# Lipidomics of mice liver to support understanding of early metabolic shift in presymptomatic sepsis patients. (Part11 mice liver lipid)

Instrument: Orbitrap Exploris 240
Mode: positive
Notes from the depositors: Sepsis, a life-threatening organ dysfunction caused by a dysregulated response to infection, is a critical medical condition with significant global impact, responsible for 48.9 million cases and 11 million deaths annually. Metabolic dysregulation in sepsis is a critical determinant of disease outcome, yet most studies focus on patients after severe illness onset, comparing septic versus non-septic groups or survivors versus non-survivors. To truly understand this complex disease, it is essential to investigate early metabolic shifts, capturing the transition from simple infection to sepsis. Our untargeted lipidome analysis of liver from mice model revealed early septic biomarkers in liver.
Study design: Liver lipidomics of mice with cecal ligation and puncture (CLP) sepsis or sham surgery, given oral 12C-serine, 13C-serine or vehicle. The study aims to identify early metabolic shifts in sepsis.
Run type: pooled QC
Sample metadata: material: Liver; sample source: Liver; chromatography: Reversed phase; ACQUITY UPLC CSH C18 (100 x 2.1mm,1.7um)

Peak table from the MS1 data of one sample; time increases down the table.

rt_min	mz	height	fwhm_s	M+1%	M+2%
15.60	924.801	4.4e5	7	65	27
15.61	1441.423	1.3e6	4	120	100
15.61	923.710	7.0e5	6	57	-
15.61	939.684	5.7e5	10	65	-
15.62	894.755	2.7e6	5	61	24
15.62	899.710	1.6e6	5	59	17
15.62	915.684	1.1e6	5	60	-
15.62	950.817	7.0e5	5	69	25
15.62	936.801	4.4e5	5	69	27
15.63	1101.302	5.6e5	4	194	-
15.64	944.770	3.4e6	4	67	28
15.64	949.726	1.8e6	5	72	25
15.64	1202.334	1.8e6	3	115	-
15.64	965.700	1.8e6	5	65	30
15.64	1000.833	6.7e5	5	78	28
15.64	972.801	5.9e5	4	71	-
15.64	986.817	5.2e5	5	85	30
15.64	1258.396	3.6e5	3	105	-
15.66	1471.037	4.6e5	5	85	41
15.67	1186.394	5.2e5	4	115	-
15.70	968.770	3.4e5	4	75	-
15.73	1304.439	2.6e6	4	128	-
15.73	1361.502	4.9e5	3	101	68
15.73	1360.502	3.5e5	3	-	-
15.75	1138.811	9.6e5	4	140	-
15.75	792.707	3.3e5	5	55	-
15.76	1138.311	3.7e5	5	-	-
15.77	920.770	2.0e6	5	64	-
15.77	941.700	1.0e6	5	63	-
15.77	818.723	8.7e5	5	51	19
15.77	823.679	5.0e5	5	58	-
15.77	962.817	3.7e5	5	73	21
15.78	925.726	1.2e6	5	61	23
15.78	976.833	5.3e5	4	75	30
15.78	948.799	5.2e5	4	55	-
15.81	865.669	9.0e5	7	56	23
15.82	844.739	2.5e6	7	57	21
15.82	849.694	1.4e6	7	63	18
15.83	900.799	8.5e5	7	56	19
15.83	944.770	5.1e5	4	66	-
15.83	886.786	4.1e5	7	63	28
15.83	970.787	3.1e5	4	69	-
15.85	875.710	3.8e6	6	62	21
15.85	891.684	2.4e6	6	71	27
15.85	1277.354	1.8e6	4	107	82
15.85	912.801	1.3e6	7	66	20
15.85	1276.353	1.2e6	4	-	-
15.87	926.816	2.0e6	7	59	23
15.87	1261.413	4.5e5	4	98	66
15.87	1260.412	3.4e5	4	-	-
15.88	917.699	4.0e6	5	62	29
15.88	924.801	2.1e6	5	64	-
15.88	938.817	2.1e6	5	69	28
15.88	1175.318	3.6e5	3	176	-
15.89	952.832	3.2e6	5	75	27
15.90	728.659	2.6e6	9	45	14
15.90	742.674	2.6e6	10	53	12
15.92	925.725	3.1e6	4	61	25
15.92	941.700	2.3e6	5	66	34
15.92	976.832	1.7e6	4	72	36
15.92	1378.458	1.7e6	4	124	-
15.92	721.553	1.5e6	9	52	15
15.92	683.601	1.2e6	9	48	13
15.92	962.817	9.4e5	4	64	33
15.92	1436.520	4.5e5	4	61	48
15.93	946.786	3.6e6	4	66	-
15.93	951.742	1.8e6	4	62	23
15.93	967.715	1.6e6	4	66	34
15.93	1002.848	1.0e6	4	81	33
15.93	988.833	5.7e5	4	71	-
15.93	974.817	5.7e5	5	59	-
15.96	862.269	6.7e5	4	-	-
15.97	862.770	1.2e6	3	131	-
15.98	858.755	4.0e5	5	51	25
16.04	1350.372	9.4e5	4	131	-
16.05	896.770	2.6e6	5	65	-
16.05	901.726	1.8e6	5	64	-
16.05	952.832	1.0e6	5	68	-
16.05	938.817	4.9e5	5	67	-
16.05	949.804	4.8e5	6	-	-
16.05	768.708	4.4e5	9	47	-
16.05	953.759	4.1e5	5	59	26
16.06	922.786	2.5e6	5	63	-
16.06	927.741	1.5e6	5	64	22
16.06	917.700	1.2e6	5	63	-
16.06	943.715	1.1e6	4	74	-
16.06	978.848	8.8e5	4	67	26
16.06	950.815	5.8e5	5	57	-
16.06	964.833	4.4e5	4	69	34
16.08	1452.477	9.2e5	3	142	-
16.09	820.738	1.0e6	5	58	20
16.09	825.695	6.6e5	5	50	14
16.09	876.795	4.5e5	8	57	-
16.09	841.668	3.4e5	5	59	-
16.10	851.710	3.4e6	5	56	18
16.10	902.816	1.9e6	6	59	19
16.10	867.684	1.8e6	5	57	22
16.10	888.802	1.0e6	5	64	18
16.12	900.279	2.5e6	4	75	34
16.12	899.279	1.1e6	4	-	-
